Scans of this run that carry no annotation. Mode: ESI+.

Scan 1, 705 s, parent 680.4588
(678.657 0.11) (665.622 0.18) (664.622 0.38) (663.617 0.99) (607.543 0.30) (552.469 0.19) (551.462 0.31) (496.391 0.37) (495.387 1.00) (439.310 0.61)

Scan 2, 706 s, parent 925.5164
(923.535 1.00) (799.551 0.19) (646.236 0.35) (645.234 0.72) (571.233 0.23) (539.237 0.33) (521.255 0.24) (515.245 0.22) (261.131 0.53) (258.103 0.21)

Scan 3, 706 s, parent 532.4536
(530.535 1.00) (530.407 0.73) (530.314 0.53) (529.819 0.52) (529.411 0.46) (503.339 0.50) (486.358 0.58) (485.353 0.46) (226.953 0.53) (226.861 0.44)

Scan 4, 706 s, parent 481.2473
(478.520 0.73) (442.309 0.70) (441.293 1.00) (439.327 0.60) (349.274 0.69) (275.164 0.63) (235.918 0.70) (227.197 0.74) (199.171 0.62) (162.016 0.75)

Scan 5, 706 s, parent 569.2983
(567.441 0.32) (566.616 0.28) (566.577 0.32) (533.377 0.30) (363.922 0.31) (362.923 0.56) (294.937 0.35) (282.334 0.37) (226.950 1.00) (158.962 0.56)

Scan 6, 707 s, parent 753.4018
(751.532 0.12) (750.620 0.12) (749.561 0.12) (749.521 0.11) (686.448 0.28) (685.432 1.00) (684.553 0.12) (684.453 0.13) (683.435 0.15) (272.201 0.14)

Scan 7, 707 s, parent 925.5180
(923.758 1.00) (799.750 0.34) (646.392 0.50) (645.384 0.91) (551.339 0.34) (540.374 0.30) (539.375 0.90) (521.382 0.44) (515.367 0.39) (261.194 0.51)

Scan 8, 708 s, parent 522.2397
(520.704 1.00) (520.533 0.45) (519.258 0.47) (486.913 0.45) (485.393 0.43) (479.314 0.42) (368.336 0.39) (267.332 0.41) (216.183 0.41) (107.992 0.39)

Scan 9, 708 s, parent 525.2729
(523.726 0.74) (523.404 0.17) (522.724 1.00) (494.452 0.17) (492.706 0.17) (485.399 0.17) (467.487 0.23) (410.832 0.16) (357.353 0.16) (215.192 0.16)

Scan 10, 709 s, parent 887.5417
(885.980 1.00) (611.571 0.29) (610.578 0.37) (609.561 0.65) (608.562 0.42) (607.549 0.57) (593.561 0.43) (549.508 0.50) (547.494 0.38) (227.058 0.47)

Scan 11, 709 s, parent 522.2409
(520.649 1.00) (520.570 0.87) (488.564 0.55) (486.533 0.65) (486.046 0.76) (457.492 0.56) (270.321 0.61) (227.063 0.56) (215.237 0.64) (100.096 0.72)

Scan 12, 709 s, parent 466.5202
(464.521 0.67) (464.004 0.95) (463.520 1.00) (446.463 0.38) (433.457 0.37) (427.484 0.45) (419.509 0.38) (399.387 0.37) (287.284 0.39) (130.051 0.40)

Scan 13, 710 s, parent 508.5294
(506.823 0.98) (505.587 0.62) (500.596 0.70) (441.512 1.00) (439.366 0.94) (437.457 0.88) (381.355 0.55) (371.334 0.58) (305.117 0.55) (259.247 0.58)

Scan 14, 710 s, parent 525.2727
(522.846 1.00) (489.075 0.14) (403.351 0.13) (337.317 0.15) (257.089 0.19) (252.987 0.13) (215.246 0.22) (185.980 0.23) (184.981 0.21) (137.168 0.15)

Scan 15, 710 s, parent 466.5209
(464.740 0.36) (464.524 0.55) (464.003 0.80) (463.518 0.81) (463.397 0.43) (404.326 0.28) (266.090 0.50) (227.058 1.00) (159.039 0.54) (149.095 0.28)

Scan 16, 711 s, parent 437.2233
(435.508 0.61) (435.473 0.45) (435.402 0.65) (434.492 1.00) (371.350 0.48) (367.355 0.54) (252.997 0.55) (172.204 0.56) (149.092 0.55)

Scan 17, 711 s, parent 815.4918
(813.141 0.13) (813.033 0.15) (794.301 0.13) (683.756 0.12) (523.531 0.13) (363.102 0.16) (291.297 0.12) (233.095 0.14) (227.061 0.26) (150.199 1.00)

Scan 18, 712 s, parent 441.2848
(439.519 0.34) (439.449 0.96) (438.711 0.45) (438.447 1.00) (393.444 0.38) (371.338 0.64) (348.016 0.36) (299.302 0.40) (259.166 0.35) (116.113 0.33)

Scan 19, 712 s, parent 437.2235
(435.444 1.00) (434.499 0.71) (406.421 0.32) (371.339 0.44) (292.359 0.37) (253.004 0.32) (241.224 0.35) (176.149 0.40) (165.202 0.34) (149.089 0.32)

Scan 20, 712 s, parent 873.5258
(871.131 0.16) (596.540 0.33) (595.537 1.00) (594.527 0.36) (536.489 0.38) (535.494 0.55) (494.808 0.14) (431.118 0.18) (227.062 0.34) (217.198 0.16)

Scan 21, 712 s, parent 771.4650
(768.891 0.17) (767.953 0.15) (701.935 0.14) (567.156 0.28) (499.134 0.30) (497.486 0.15) (431.120 0.67) (363.096 0.30) (227.060 1.00) (159.039 0.17)

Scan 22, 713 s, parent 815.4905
(811.950 0.92) (625.891 0.65) (613.571 0.67) (593.594 0.77) (520.823 0.71) (367.258 0.65) (349.335 0.76) (229.193 0.67) (227.057 1.00) (218.184 0.64)

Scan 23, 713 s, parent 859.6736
(858.101 0.43) (758.956 0.48) (757.973 0.72) (645.806 0.53) (584.155 0.46) (501.596 1.00) (441.506 1.00) (393.416 0.61) (227.059 0.79) (137.163 0.45)

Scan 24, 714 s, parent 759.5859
(757.905 0.41) (757.837 0.62) (757.035 0.27) (755.808 0.27) (689.897 0.27) (672.854 0.45) (671.839 0.59) (465.399 0.23) (232.192 0.28) (231.194 1.00)

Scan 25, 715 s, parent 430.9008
(428.482 0.07) (389.367 0.08) (303.285 0.07) (295.084 0.07) (231.189 0.07) (227.059 1.00) (219.249 0.07) (178.184 0.08) (159.038 0.13) (137.156 0.08)

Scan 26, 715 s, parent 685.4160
(683.811 0.25) (683.756 1.00) (682.929 0.08) (681.789 0.11) (619.729 0.12) (612.623 0.09) (449.231 0.07) (271.203 0.08) (227.061 0.09) (130.047 0.07)

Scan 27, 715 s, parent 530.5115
(528.650 0.31) (497.413 0.30) (420.428 0.30) (382.336 0.29) (242.905 0.31) (228.073 0.33) (227.057 1.00) (202.074 0.31) (139.135 0.34) (91.018 0.40)

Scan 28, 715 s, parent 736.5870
(734.890 1.00) (732.921 0.71) (498.610 0.99) (466.748 0.59) (431.165 0.67) (431.117 0.71) (363.094 0.85) (274.276 0.70) (236.262 0.64) (227.059 0.65)

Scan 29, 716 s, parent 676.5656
(674.813 0.33) (673.837 0.35) (658.886 0.53) (613.632 0.35) (574.747 0.41) (565.729 0.56) (562.749 0.51) (533.729 0.36) (490.658 1.00) (336.406 0.32)

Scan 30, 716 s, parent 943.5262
(666.577 0.71) (665.571 1.00) (647.555 0.33) (622.556 0.28) (621.566 0.27) (616.511 0.54) (589.520 0.48) (572.506 0.33) (571.505 0.64) (227.059 0.39)

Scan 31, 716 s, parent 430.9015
(429.359 0.07) (413.510 0.07) (317.328 0.07) (301.216 0.06) (261.262 0.06) (228.064 0.10) (227.059 1.00) (165.166 0.08) (163.186 0.06) (159.040 0.08)

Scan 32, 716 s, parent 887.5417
(885.967 0.35) (816.906 0.30) (611.575 0.35) (610.561 0.39) (609.559 1.00) (591.530 0.28) (549.502 0.29) (531.491 0.30) (467.757 0.36) (227.061 0.47)

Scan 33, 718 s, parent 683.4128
(681.792 0.81) (680.794 0.82) (679.810 0.54) (677.435 0.56) (623.755 1.00) (616.836 0.76) (613.629 0.86) (599.132 0.55) (441.504 0.64) (383.366 0.53)

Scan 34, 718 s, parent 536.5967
(533.835 0.92) (522.746 0.59) (518.732 0.54) (490.056 0.55) (488.035 0.63) (469.561 0.58) (402.183 0.55) (266.090 0.93) (227.063 1.00) (159.038 0.65)

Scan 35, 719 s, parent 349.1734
(347.421 0.50) (347.388 0.38) (347.345 0.70) (331.337 0.50) (295.901 0.63) (287.260 1.00) (174.153 0.65) (163.188 0.48)

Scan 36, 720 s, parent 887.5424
(885.975 0.40) (815.894 0.27) (610.571 0.34) (609.559 1.00) (608.553 0.33) (593.550 0.31) (591.536 0.27) (549.517 0.34) (531.496 0.41) (466.757 0.30)

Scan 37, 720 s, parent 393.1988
(391.378 0.62) (375.824 0.39) (258.088 0.39) (227.067 1.00) (200.920 0.35) (198.071 0.36) (166.164 0.37) (159.038 0.82) (149.095 0.44) (108.066 0.35)

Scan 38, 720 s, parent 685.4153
(683.762 1.00) (682.748 0.13) (681.910 0.09) (681.831 0.17) (379.390 0.08) (275.302 0.08) (244.268 0.08) (155.146 0.08) (145.123 0.09) (144.112 0.10)

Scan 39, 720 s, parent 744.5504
(741.972 0.15) (699.893 0.10) (698.972 0.10) (698.898 0.22) (678.924 0.11) (677.906 0.45) (676.907 1.00) (575.758 0.15) (574.754 0.48) (470.146 0.11)

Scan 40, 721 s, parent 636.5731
(633.739 0.09) (569.585 0.17) (537.752 0.08) (524.745 0.15) (523.737 0.33) (522.736 1.00) (508.710 0.08) (431.120 0.13) (363.102 0.28) (227.059 0.36)

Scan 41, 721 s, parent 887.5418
(885.985 0.41) (815.898 0.29) (610.562 0.46) (609.557 1.00) (608.547 0.38) (593.549 0.42) (549.515 0.37) (548.511 0.29) (521.497 0.32) (466.753 0.70)

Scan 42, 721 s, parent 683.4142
(681.790 0.86) (679.918 0.48) (663.779 0.40) (621.745 0.38) (577.763 0.45) (498.588 0.32) (390.044 0.34) (162.177 0.29) (144.112 1.00) (120.148 0.32)

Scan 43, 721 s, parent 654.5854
(651.800 0.11) (636.891 0.13) (622.905 0.13) (621.898 0.18) (620.892 0.35) (602.873 0.19) (523.738 0.24) (522.736 1.00) (508.709 0.09) (159.042 0.11)

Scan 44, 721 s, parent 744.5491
(698.896 0.22) (677.914 0.49) (676.904 1.00) (658.890 0.20) (576.763 0.15) (575.755 0.27) (574.755 0.81) (491.661 0.16) (461.561 0.16) (227.058 0.22)

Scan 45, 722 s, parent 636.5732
(618.871 0.15) (570.591 0.16) (569.581 0.25) (524.745 0.15) (523.740 0.59) (522.736 1.00) (431.122 0.33) (363.100 0.24) (227.061 0.36) (159.039 0.23)

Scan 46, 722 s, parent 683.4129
(681.790 1.00) (679.908 0.51) (645.776 0.36) (638.382 0.39) (614.629 0.47) (613.619 0.46) (425.423 0.60) (399.476 0.41) (144.109 0.54) (119.141 0.36)

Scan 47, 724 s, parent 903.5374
(902.003 0.47) (661.608 0.59) (625.562 0.94) (581.542 0.47) (566.515 0.54) (565.513 1.00) (538.510 0.98) (537.501 0.63) (503.478 0.51) (227.059 0.79)

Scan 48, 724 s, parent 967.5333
(905.995 0.14) (765.033 0.11) (690.588 0.23) (689.589 1.00) (688.582 0.28) (629.536 0.56) (617.569 0.18) (457.177 0.11) (228.061 0.19) (217.215 0.13)

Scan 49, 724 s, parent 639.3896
(637.758 0.41) (637.681 0.61) (618.203 0.41) (569.605 0.57) (569.573 0.98) (523.731 0.78) (522.734 1.00) (505.728 0.39) (431.118 0.49) (159.047 0.44)

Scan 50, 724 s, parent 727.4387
(725.740 0.16) (724.969 0.13) (687.762 0.34) (686.764 0.31) (685.756 1.00) (685.674 0.14) (592.385 0.13) (590.976 0.14) (495.830 0.13) (208.223 0.14)

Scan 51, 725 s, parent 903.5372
(901.997 0.69) (661.616 0.54) (625.563 0.96) (607.544 0.66) (565.514 0.55) (538.503 1.00) (537.501 0.67) (499.145 0.58) (431.119 0.66) (227.059 0.87)

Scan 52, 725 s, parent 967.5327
(691.600 0.33) (690.597 0.81) (689.593 1.00) (688.579 0.39) (631.537 0.23) (630.537 0.20) (629.544 0.48) (466.742 0.20) (431.119 0.25) (227.058 0.26)

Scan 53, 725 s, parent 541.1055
(539.571 0.51) (539.515 0.67) (538.849 1.00) (538.809 0.67) (537.872 0.51) (494.802 0.36) (492.773 0.49) (266.089 0.54) (227.057 0.40) (149.133 0.38)

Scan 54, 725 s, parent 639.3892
(637.740 0.62) (637.676 0.72) (636.739 0.80) (570.591 0.82) (569.580 1.00) (506.135 0.53) (482.267 0.52) (363.099 0.54) (253.267 0.71) (156.146 0.88)

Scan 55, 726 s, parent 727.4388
(725.859 0.42) (725.773 0.28) (686.760 0.96) (685.761 1.00) (494.580 0.43) (451.458 0.25) (150.197 0.24) (144.126 0.28) (128.102 0.23) (50.925 0.23)

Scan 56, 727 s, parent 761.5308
(759.960 0.79) (758.947 1.00) (758.879 0.28) (721.882 0.29) (672.846 0.58) (671.842 0.46) (466.755 0.27) (335.348 0.28) (255.191 0.24) (175.197 0.25)

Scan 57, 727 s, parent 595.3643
(593.637 0.61) (527.542 0.61) (525.533 0.90) (492.778 0.61) (392.095 0.60) (244.065 0.66) (227.089 0.78) (227.059 1.00) (169.091 0.60) (142.129 0.62)

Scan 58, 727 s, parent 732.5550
(730.813 0.34) (729.740 0.34) (728.816 0.54) (698.013 0.29) (431.120 0.51) (393.352 0.58) (268.282 0.27) (236.262 1.00) (227.061 0.30) (201.057 0.26)

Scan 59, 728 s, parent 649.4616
(647.806 0.85) (647.712 0.63) (647.612 0.50) (646.805 0.54) (607.690 0.53) (499.137 0.61) (448.125 0.52) (363.101 0.61) (227.062 0.78) (204.209 1.00)

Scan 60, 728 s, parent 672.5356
(669.730 0.18) (611.790 0.16) (610.784 0.43) (609.779 1.00) (574.764 0.18) (470.154 0.17) (227.061 0.26) (181.209 0.22) (166.175 0.16) (165.171 0.44)

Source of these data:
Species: Cyanobacteria
Instrument: maXis
Preparation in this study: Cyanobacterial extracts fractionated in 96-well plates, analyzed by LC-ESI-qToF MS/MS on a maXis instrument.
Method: LC-ESI-qToF MS/MS, maXis
Data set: Cyanobacteria
